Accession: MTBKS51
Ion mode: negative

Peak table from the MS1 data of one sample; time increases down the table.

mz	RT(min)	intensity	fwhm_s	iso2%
353.203	14.46	9.1e0	7	-
325.186	14.47	3.5e1	10	-
902.684	14.48	1.9e1	5	-
118.906	14.48	1.5e1	4	-
481.344	14.48	1.2e1	4	-
117.928	14.49	3.1e1	21	-
293.180	14.49	2.5e1	8	-
407.266	14.49	1.2e1	4	-
485.280	14.50	4.2e1	6	-
140.870	14.50	1.1e1	8	-
199.856	14.51	2.0e1	6	-
915.717	14.51	7.6e0	2	-
227.196	14.51	7.1e0	4	-
887.692	14.53	2.1e1	5	-
216.855	14.53	7.1e0	4	-
195.815	14.54	1.9e1	7	-
138.871	14.54	2.3e1	8	-
411.269	14.54	2.0e1	4	-
316.740	14.55	1.6e1	3	-
176.825	14.55	1.5e1	8	-
163.862	14.55	1.4e1	6	-
669.538	14.55	8.1e0	3	-
180.863	14.56	2.2e1	3	-
178.868	14.56	2.1e1	7	-
102.935	14.56	1.3e1	3	-
637.152	14.56	9.1e0	4	-
585.410	14.56	8.1e0	3	-
234.822	14.57	1.1e1	3	-
112.986	14.58	1.9e1	15	-
125.926	14.58	1.1e1	6	-
654.435	14.58	8.1e0	3	-
113.931	14.59	1.1e1	8	-
182.861	14.60	1.5e1	4	-
903.705	14.60	1.3e1	4	-
312.741	14.60	1.1e1	3	-
197.810	14.60	1.9e1	8	-
485.286	14.61	3.9e1	4	-
481.337	14.61	2.7e1	7	-
120.901	14.61	1.1e1	4	-
697.510	14.62	1.7e1	5	-
118.930	14.62	1.1e1	5	-
811.412	14.62	7.1e0	3	-
656.416	14.63	5.2e1	7	-
162.844	14.63	1.8e1	8	-
114.935	14.63	1.7e1	4	-
314.740	14.63	1.2e1	4	-
473.319	14.63	8.1e0	4	-
888.689	14.64	1.7e1	7	-
234.819	14.65	1.4e1	4	-
125.877	14.65	8.1e0	6	-
180.857	14.65	1.9e1	5	-
112.983	14.65	1.7e1	12	-
138.871	14.67	2.4e1	5	-
314.734	14.67	1.9e1	5	-
711.516	14.67	1.7e1	4	-
425.270	14.68	9.1e0	3	-
171.837	14.68	7.1e0	6	-
182.865	14.69	1.5e1	5	-
162.839	14.69	1.5e1	3	-
407.274	14.69	1.1e1	4	-
479.352	14.69	8.5e0	3	-
125.926	14.70	1.4e1	4	-
429.304	14.70	1.2e1	3	-
325.186	14.71	3.1e1	5	-
316.736	14.71	1.9e1	5	-
174.829	14.71	5.1e1	10	-
195.812	14.72	1.6e1	6	-
137.008	14.72	1.2e1	4	-
198.853	14.72	8.0e0	5	-
293.178	14.73	3.4e1	7	-
101.933	14.73	1.9e1	7	-
161.865	14.74	1.6e1	5	-
113.926	14.75	1.2e1	8	-
903.705	14.76	1.5e1	8	-
135.898	14.76	8.7e0	3	-
182.855	14.76	1.9e1	3	-
144.922	14.76	1.1e1	7	-
138.876	14.77	2.1e1	3	-
101.929	14.77	2.0e1	12	-
486.299	14.77	1.8e1	7	-
178.867	14.77	1.7e1	4	-
199.806	14.77	1.2e1	5	-
321.224	14.78	1.1e1	6	-
349.219	14.78	7.1e0	5	-
465.337	14.79	2.7e1	3	-
904.736	14.80	8.1e0	5	-
406.275	14.81	2.9e1	18	-
901.676	14.81	2.6e1	11	-
197.809	14.81	1.8e1	4	-
683.492	14.82	2.3e1	4	-
887.693	14.82	3.2e1	8	-
162.839	14.82	2.1e1	10	-
452.327	14.82	1.1e1	3	-
137.010	14.83	1.2e1	5	-
487.311	14.83	6.5e0	7	-
263.162	14.84	4.2e1	5	-
163.865	14.84	9.7e0	5	-
180.861	14.85	2.5e1	8	-
182.854	14.85	1.6e1	4	-
102.943	14.85	1.4e1	5	-
